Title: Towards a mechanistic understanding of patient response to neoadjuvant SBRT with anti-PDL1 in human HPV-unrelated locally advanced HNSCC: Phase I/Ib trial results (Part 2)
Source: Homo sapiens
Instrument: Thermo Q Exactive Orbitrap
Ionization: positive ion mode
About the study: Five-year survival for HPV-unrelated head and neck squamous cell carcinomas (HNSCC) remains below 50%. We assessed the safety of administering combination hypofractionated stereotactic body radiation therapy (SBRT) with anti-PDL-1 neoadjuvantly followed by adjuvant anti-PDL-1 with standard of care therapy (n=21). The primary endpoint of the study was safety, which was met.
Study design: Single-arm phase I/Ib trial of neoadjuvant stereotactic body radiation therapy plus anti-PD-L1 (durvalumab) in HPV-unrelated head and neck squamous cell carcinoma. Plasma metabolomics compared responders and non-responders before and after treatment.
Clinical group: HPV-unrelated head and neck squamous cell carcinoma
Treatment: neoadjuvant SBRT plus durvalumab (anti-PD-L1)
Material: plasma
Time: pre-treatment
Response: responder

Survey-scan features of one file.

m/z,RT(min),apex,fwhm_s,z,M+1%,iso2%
426.821,0.64,2.9e5,1,-,-,-
624.845,0.64,2.7e5,1,-,-,-
186.912,0.64,2.5e5,1,-,-,-
776.794,0.64,2.5e5,1,-,-,-
449.011,0.64,2.5e5,2,-,-,-
464.985,0.64,2.4e5,1,-,-,-
201.089,0.64,2.4e5,3,-,-,-
105.042,0.64,2.1e5,2,-,-,-
317.115,0.64,2.1e5,3,-,-,-
183.110,0.64,1.8e5,3,-,-,-
150.977,0.64,1.4e5,2,-,-,-
286.951,0.64,1.4e5,1,-,-,-
516.998,0.64,1.3e5,1,-,-,-
175.144,0.64,1.2e5,3,-,-,-
351.989,0.64,1.2e5,1,-,-,-
396.999,0.64,3.4e5,3,-,-,-
84.911,0.64,3.3e5,2,-,-,-
792.768,0.64,3.2e5,1,-,-,-
714.749,0.64,2.1e5,1,-,-,-
264.864,0.64,2.0e5,1,-,-,-
202.886,0.64,1.8e5,1,-,-,-
86.909,0.64,1.4e5,2,-,-,-
199.991,0.64,1.1e5,2,-,-,-
255.120,0.64,1.0e5,2,-,-,-
177.025,0.66,3.2e5,2,-,-,-
165.988,0.66,3.0e5,2,-,-,-
152.032,0.66,3.0e5,3,-,-,-
100.917,0.66,2.6e5,1,-,-,-
155.043,0.66,2.5e5,1,-,-,-
192.999,0.66,2.2e5,1,-,-,-
189.134,0.66,2.0e5,2,-,-,-
178.008,0.66,2.0e5,2,-,-,-
201.934,0.66,1.9e5,1,-,-,-
215.964,0.66,8.7e4,1,-,-,-
470.931,0.66,3.5e5,1,-,-,-
438.983,0.66,3.2e5,1,-,-,-
219.026,0.66,2.0e5,2,-,-,-
212.852,0.66,1.8e5,2,-,-,-
182.902,0.66,1.7e5,2,-,-,-
198.876,0.66,1.7e5,2,-,-,-
241.030,0.66,1.5e5,2,-,-,-
427.094,0.67,2.9e5,3,-,-,-
412.973,0.67,2.1e5,2,-,-,-
959.198,0.68,2.6e5,3,-,-,-
124.036,0.68,2.3e5,4,-,-,-
141.066,0.68,2.0e5,2,-,-,-
122.096,0.68,3.5e5,1,-,-,-
88.038,0.68,3.4e5,3,-,-,-
117.068,0.68,3.2e5,2,-,-,-
187.058,0.68,3.0e5,2,-,-,-
171.076,0.68,2.8e5,3,-,-,-
937.216,0.68,2.7e5,3,-,-,-
145.097,0.68,2.6e5,2,-,-,-
73.398,0.68,2.1e5,2,-,-,-
101.047,0.68,1.5e5,2,-,-,-
124.034,0.68,1.3e5,4,-,-,-
163.123,0.69,3.4e5,1,-,-,-
157.097,0.69,3.2e5,2,-,-,-
96.044,0.69,3.0e5,2,-,-,-
119.083,0.69,2.8e5,3,-,-,-
134.027,0.69,2.5e5,1,-,-,-
149.060,0.69,2.2e5,2,-,-,-
248.148,0.69,2.1e5,2,-,-,-
69.070,0.69,1.7e5,1,-,-,-
187.096,0.69,2.6e5,3,-,-,-
201.087,0.69,2.3e5,2,-,-,-
73.398,0.69,1.6e5,2,-,-,-
77.801,0.69,1.5e5,2,-,-,-
663.093,0.69,1.3e5,5,-,-,-
135.003,0.70,3.0e5,2,-,-,-
82.537,0.70,2.1e5,10,-,-,-
184.985,0.70,1.8e5,2,-,-,-
195.122,0.70,1.5e5,2,-,-,-
383.964,0.70,3.4e5,3,-,-,-
451.013,0.70,2.5e5,3,-,-,-
676.055,0.70,2.4e5,6,-,-,-
97.991,0.70,2.0e5,2,-,-,-
215.128,0.70,1.9e5,3,-,-,-
218.984,0.70,1.6e5,2,-,-,-
944.227,0.70,1.5e5,2,-,-,-
273.047,0.70,1.4e5,3,-,-,-
185.128,0.71,3.5e5,4,-,-,-
139.018,0.71,2.8e5,3,-,-,-
457.020,0.71,2.6e5,2,-,-,-
390.990,0.71,2.6e5,1,-,-,-
158.922,0.71,2.1e5,2,-,-,-
112.895,0.71,2.0e5,2,-,-,-
180.904,0.71,1.9e5,2,-,-,-
181.072,0.71,1.8e5,3,-,-,-
652.136,0.71,1.6e5,2,-,-,-
171.100,0.71,1.4e5,4,-,-,-
439.203,0.71,9.9e4,3,-,-,-
974.153,0.71,8.9e4,6,-,-,-
451.166,0.71,1.4e5,9,-,-,-
223.988,0.71,8.8e4,3,-,-,-
102.535,0.72,1.0e5,2,-,-,-
111.521,0.72,7.7e4,3,-,-,-
355.011,0.72,2.4e5,6,-,-,-
247.143,0.72,1.8e5,4,-,-,-
210.127,0.72,1.8e5,7,-,-,-
210.009,0.72,1.1e5,3,-,-,-
178.550,0.72,6.7e4,2,-,-,-
263.087,0.73,2.4e5,9,-,-,-
237.097,0.73,1.4e5,7,-,-,-
103.050,0.73,1.3e5,2,-,-,-
87.080,0.73,9.6e4,6,-,-,-
636.104,0.73,8.0e4,3,-,-,-
131.010,0.73,7.7e4,4,-,-,-
736.077,0.74,8.2e4,3,-,-,-
133.032,0.75,1.1e5,3,-,-,-
952.172,0.75,2.6e5,9,-,-,-
75.063,0.76,2.4e5,8,-,-,-
192.050,0.76,2.3e5,10,-,-,-
84.057,0.76,1.0e5,6,-,-,-
75.080,0.76,7.4e4,5,-,-,-
153.066,0.76,6.0e4,3,-,-,-
609.146,0.76,1.8e5,10,-,-,-
308.115,0.76,1.2e5,3,-,-,-
188.074,0.76,8.8e4,9,-,-,-
101.047,0.76,7.9e4,3,-,-,-
83.536,0.77,5.3e4,4,-,-,-
176.010,0.77,8.3e4,6,-,-,-
81.045,0.77,3.8e4,3,-,-,-
674.076,0.78,2.6e5,6,-,-,-
953.175,0.78,1.7e5,3,-,-,-
921.195,0.78,1.3e5,1,-,-,-
178.551,0.78,1.1e5,2,-,-,-
94.545,0.78,4.9e4,4,-,-,-
210.009,0.78,1.2e5,4,-,-,-
280.163,0.78,1.2e5,10,-,-,-
108.023,0.78,9.5e4,5,-,-,-
195.526,0.78,9.4e4,2,-,-,-
663.090,0.78,8.5e4,4,-,-,-
129.102,0.78,8.2e4,7,-,-,-
144.085,0.78,8.1e4,5,-,-,-
132.085,0.78,7.7e4,2,-,-,-
132.048,0.78,5.5e4,3,-,-,-
115.075,0.78,5.1e4,2,-,-,-
123.055,0.79,3.1e5,6,-,-,-
150.058,0.79,2.8e5,2,-,-,-
97.076,0.79,1.4e5,5,-,-,-
634.105,0.79,1.3e5,8,-,-,-
371.997,0.79,1.1e5,4,-,-,-
640.106,0.79,1.1e5,14,-,-,-
165.031,0.79,9.2e4,6,-,-,-
879.283,0.79,9.1e4,8,-,-,-
183.085,0.79,8.7e4,1,-,-,-
332.048,0.79,8.6e4,5,-,-,-
648.102,0.79,8.3e4,7,-,-,-
118.050,0.79,7.0e4,2,-,-,-
140.082,0.79,6.3e4,5,-,-,-
150.027,0.79,5.0e4,58,-,-,-
99.092,0.79,1.5e5,6,-,-,-
636.104,0.79,1.4e5,3,-,-,-
135.003,0.79,9.2e4,4,-,-,-
664.089,0.79,8.6e4,2,-,-,-
935.196,0.79,8.3e4,2,-,-,-
124.956,0.79,6.3e4,3,-,-,-
131.053,0.79,4.7e4,1,-,-,-
111.091,0.79,4.3e4,3,-,-,-
86.060,0.80,3.2e5,3,-,-,-
69.045,0.80,1.1e5,4,-,-,-
87.055,0.80,6.9e4,4,-,-,-
113.060,0.80,5.8e4,25,-,-,-
228.232,0.80,4.0e4,5,-,-,-
85.077,0.80,3.7e4,2,-,-,-
117.102,0.80,3.4e5,3,-,-,-
647.102,0.80,1.2e5,8,-,-,-
933.198,0.80,1.2e5,7,-,-,-
901.235,0.80,9.9e4,2,-,-,-
155.003,0.80,6.4e4,5,-,-,-
106.086,0.81,1.2e5,4,-,-,-
115.086,0.81,1.1e5,10,-,-,-
73.398,0.81,7.8e4,4,-,-,-
98.060,0.81,7.4e4,17,-,-,-
89.071,0.81,1.1e5,3,-,-,-
258.110,0.81,8.3e4,3,-,-,-
205.086,0.81,6.0e4,10,-,-,-
173.514,0.81,5.4e4,4,-,-,-
102.066,0.81,4.7e4,5,-,-,-
183.010,0.81,4.1e4,2,-,-,-
146.044,0.82,2.5e5,6,-,-,-
644.108,0.82,6.5e4,6,-,-,-
101.047,0.82,6.4e4,2,-,-,-
85.078,0.82,5.7e4,3,-,-,-
90.091,0.82,4.8e4,3,-,-,-
187.041,0.82,3.9e4,3,-,-,-
293.240,0.82,9.7e4,3,-,-,-
98.096,0.82,7.2e4,5,-,-,-
101.107,0.82,3.4e4,2,-,-,-
172.004,0.82,3.1e4,7,-,-,-
127.979,0.83,8.2e4,5,-,-,-
174.012,0.83,7.6e4,6,-,-,-
218.984,0.83,4.6e4,2,-,-,-
112.966,0.83,3.7e4,2,-,-,-
134.039,0.84,9.4e4,4,-,-,-
932.195,0.84,1.1e5,7,-,-,-
157.122,0.84,2.9e4,2,-,-,-
81.520,0.85,1.1e5,5,-,-,-
141.091,0.85,5.3e4,17,-,-,-
171.006,0.85,4.4e4,9,-,-,-
109.101,0.85,3.4e4,3,-,-,-
125.096,0.85,3.3e4,4,-,-,-
136.062,0.85,3.3e4,11,-,-,-
127.075,0.85,3.2e4,4,-,-,-
187.126,0.85,6.2e4,15,-,-,-
118.050,0.85,5.0e4,3,-,-,-
368.995,0.85,4.5e4,9,-,-,-
127.039,0.85,4.2e4,3,-,-,-
175.108,0.85,2.8e4,2,-,-,-
143.930,0.86,8.4e4,4,-,-,-
299.105,0.86,5.8e4,25,-,-,-
203.067,0.86,4.4e4,12,-,-,-
186.993,0.86,4.3e4,3,-,-,-
928.195,0.86,4.0e4,2,-,-,-
163.075,0.86,3.1e4,4,-,-,-
85.028,0.86,2.5e4,3,-,-,-
351.012,0.86,3.3e5,18,-,-,-
629.105,0.86,2.4e5,14,1,36,-
113.071,0.86,1.5e5,53,-,-,-
116.107,0.86,1.4e5,11,-,-,-
134.117,0.86,1.1e5,5,-,-,-
343.016,0.86,7.2e4,14,-,-,-
955.199,0.86,6.7e4,6,-,-,-
72.044,0.86,6.2e4,13,-,-,-
391.283,0.86,6.2e4,55,-,-,-
613.158,0.86,5.3e4,3,-,-,-
627.110,0.86,4.5e4,3,-,-,-
160.080,0.86,4.5e4,5,-,-,-
140.962,0.86,3.4e4,2,-,-,-
307.082,0.87,2.1e5,2,-,-,-
229.154,0.87,1.5e5,3,-,-,-
133.032,0.87,1.0e5,1,-,-,-
193.034,0.87,6.9e4,3,-,-,-
231.007,0.87,6.7e4,4,-,-,-
202.029,0.87,6.4e4,4,-,-,-
129.018,0.87,5.8e4,6,-,-,-
171.076,0.87,4.6e4,7,-,-,-
133.101,0.87,4.2e4,9,-,-,-
135.117,0.87,2.4e4,5,-,-,-
205.029,0.87,1.2e5,2,-,-,-
202.118,0.87,8.9e4,2,-,-,-
119.049,0.87,8.6e4,2,-,-,-
79.018,0.87,6.0e4,4,-,-,-
174.034,0.87,5.6e4,5,-,-,-
156.024,0.87,5.5e4,2,-,-,-
216.018,0.87,5.2e4,4,-,-,-
106.050,0.87,3.6e4,5,-,-,-
147.029,0.87,3.2e4,4,-,-,-
139.112,0.87,2.6e4,3,-,-,-
84.044,0.88,2.8e5,8,-,-,-
123.044,0.88,2.0e5,6,-,-,-
96.044,0.88,1.9e5,2,-,-,-
219.047,0.88,1.8e5,54,-,-,-
147.044,0.88,1.3e5,2,-,-,-
229.012,0.88,1.2e5,3,-,-,-
142.991,0.88,8.0e4,16,-,-,-
187.985,0.88,5.4e4,2,-,-,-
246.055,0.88,5.2e4,2,-,-,-
142.123,0.88,5.0e4,2,-,-,-
144.065,0.88,4.8e4,20,-,-,-
179.093,0.88,4.5e4,23,-,-,-
143.070,0.88,3.5e4,6,-,-,-
200.128,0.88,3.4e4,3,-,-,-
130.977,0.88,2.9e4,6,-,-,-
142.967,0.88,2.5e4,5,-,-,-
139.075,0.88,8.9e4,58,-,-,-
159.113,0.88,7.6e4,8,-,-,-
120.102,0.88,5.9e4,8,-,-,-
475.051,0.88,5.8e4,2,-,-,-
241.154,0.88,4.4e4,10,-,-,-
172.152,0.88,4.2e4,24,-,-,-
406.030,0.88,4.0e4,7,-,-,-
140.991,0.88,3.8e4,3,-,-,-
87.044,0.88,3.5e4,3,-,-,-
118.967,0.88,3.1e4,3,-,-,-
173.128,0.88,3.0e4,2,-,-,-
181.122,0.88,2.8e4,5,-,-,-
190.049,0.88,2.7e4,2,-,-,-
205.064,0.89,1.5e5,3,-,-,-
352.016,0.89,4.8e4,7,-,-,-
384.993,0.89,4.7e4,3,-,-,-
112.519,0.89,4.4e4,4,-,-,-
355.043,0.90,5.8e4,40,-,-,-
132.048,0.90,4.9e4,21,-,-,-
70.013,0.90,4.7e4,8,-,-,-
205.097,0.90,4.0e4,5,-,-,-
127.075,0.90,3.8e4,3,-,-,-
158.081,0.90,3.6e4,46,-,-,-
218.984,0.90,2.8e4,3,-,-,-
110.060,0.90,2.7e4,2,-,-,-
139.003,0.90,2.7e4,3,-,-,-
538.035,0.90,3.6e4,14,-,-,-
140.996,0.91,1.8e5,59,-,-,-
580.094,0.91,4.1e4,10,-,-,-
403.967,0.91,3.2e4,2,-,-,-
140.991,0.91,3.2e4,2,-,-,-
115.095,0.91,3.0e4,4,-,-,-
101.047,0.91,3.3e4,3,-,-,-
97.040,0.91,3.1e4,3,-,-,-
173.081,0.91,2.9e4,3,-,-,-
161.128,0.91,2.8e4,2,-,-,-
87.092,0.92,2.6e5,45,-,-,-
86.060,0.92,1.9e5,2,-,-,-
175.012,0.92,1.9e5,12,-,-,-
114.055,0.92,1.4e5,9,-,-,-
353.009,0.92,5.3e4,11,-,-,-
69.070,0.92,5.2e4,8,-,-,-
102.066,0.92,3.7e4,4,-,-,-
157.097,0.92,3.2e4,2,-,-,-
155.974,0.92,2.1e4,2,-,-,-
220.051,0.92,3.0e4,2,-,-,-
211.131,0.92,2.1e4,3,-,-,-
228.232,0.93,3.5e4,49,-,-,-
388.020,0.93,3.5e4,4,-,-,-
91.054,0.93,2.6e4,3,-,-,-
114.017,0.94,3.6e4,5,-,-,-
695.018,0.94,5.6e4,12,-,-,-
92.071,0.94,4.3e4,26,-,-,-
676.075,0.94,3.5e4,7,-,-,-
139.112,0.94,3.1e4,2,-,-,-
185.153,0.94,3.1e4,5,-,-,-
101.011,0.94,2.6e4,5,-,-,-
385.991,0.95,6.1e4,6,-,-,-
345.018,0.95,4.3e4,22,-,-,-
238.952,0.95,3.9e4,25,-,-,-
111.055,0.95,3.9e4,11,-,-,-
310.022,0.95,3.2e4,14,-,-,-
160.080,0.95,3.2e4,6,-,-,-
628.109,0.95,3.2e4,7,-,-,-
675.078,0.95,3.2e4,5,-,-,-
199.169,0.95,2.9e4,11,-,-,-
165.091,0.95,2.4e4,2,-,-,-
175.511,0.96,1.8e5,18,-,-,-
434.991,0.96,7.0e4,3,-,-,-
157.086,0.96,3.6e4,48,-,-,-
353.035,0.96,3.2e4,6,-,-,-
339.037,0.96,3.1e4,5,-,-,-
234.957,0.96,3.1e4,4,-,-,-
163.075,0.96,2.4e4,6,-,-,-
99.044,0.96,8.8e4,55,-,-,-
112.519,0.96,5.3e4,2,-,-,-
708.037,0.96,4.7e4,22,-,-,-
127.075,0.96,3.8e4,3,-,-,-
218.984,0.96,3.5e4,4,-,-,-
357.008,0.96,3.2e4,4,-,-,-
386.991,0.96,3.0e4,9,-,-,-
111.044,0.96,2.9e4,6,-,-,-
269.211,0.96,2.5e4,2,-,-,-
182.022,0.96,2.3e4,2,-,-,-
172.977,0.97,1.6e5,16,-,-,-
120.026,0.97,3.7e4,11,-,-,-
105.091,0.97,3.2e4,9,-,-,-
195.526,0.97,7.0e4,10,-,-,-
85.065,0.97,5.9e4,23,-,-,-
477.104,0.97,5.2e4,9,-,-,-
252.174,0.97,2.8e4,14,-,-,-
214.003,0.98,4.6e4,12,-,-,-
325.220,0.98,3.4e4,20,-,-,-
305.018,0.98,3.1e4,10,-,-,-
157.097,0.98,2.8e4,2,-,-,-
289.981,0.98,2.7e4,2,-,-,-
115.075,0.98,4.8e4,13,-,-,-
153.998,0.98,3.0e4,9,-,-,-
155.975,0.98,2.3e4,2,-,-,-
186.987,1.00,2.4e4,4,-,-,-
252.943,1.00,3.4e4,11,-,-,-
691.011,1.00,3.0e4,20,-,-,-
124.039,1.00,2.7e4,5,-,-,-
97.040,1.00,2.2e4,10,-,-,-
140.962,1.01,4.3e4,48,-,-,-
125.096,1.01,3.1e4,7,-,-,-
134.106,1.01,3.0e4,5,-,-,-
99.080,1.01,3.0e4,17,-,-,-
195.087,1.01,2.7e4,10,-,-,-
112.076,1.01,2.4e4,2,-,-,-
165.091,1.01,2.1e4,2,-,-,-
363.036,1.01,1.3e5,10,-,-,-
112.519,1.01,4.8e4,5,-,-,-
87.044,1.01,4.6e4,11,-,-,-
185.114,1.01,3.0e4,2,-,-,-
163.965,1.01,3.0e4,7,-,-,-
91.027,1.01,2.8e4,3,-,-,-
250.057,1.01,2.5e4,2,-,-,-
127.039,1.01,2.3e4,2,-,-,-
344.013,1.02,3.2e5,30,-,-,-
382.988,1.02,1.1e5,7,-,-,-
194.117,1.02,9.7e4,7,-,-,-
379.990,1.02,6.4e4,19,-,-,-
196.024,1.02,4.7e4,18,-,-,-
171.959,1.02,3.9e4,5,-,-,-
122.060,1.02,3.6e4,13,-,-,-
100.957,1.02,3.2e4,4,-,-,-
135.101,1.02,3.0e4,5,-,-,-
120.065,1.02,2.8e4,3,-,-,-
135.117,1.02,2.6e4,2,-,-,-
250.147,1.02,2.6e4,9,-,-,-
173.128,1.02,2.5e4,3,-,-,-
102.066,1.02,2.5e4,2,-,-,-
235.169,1.02,2.4e4,6,-,-,-
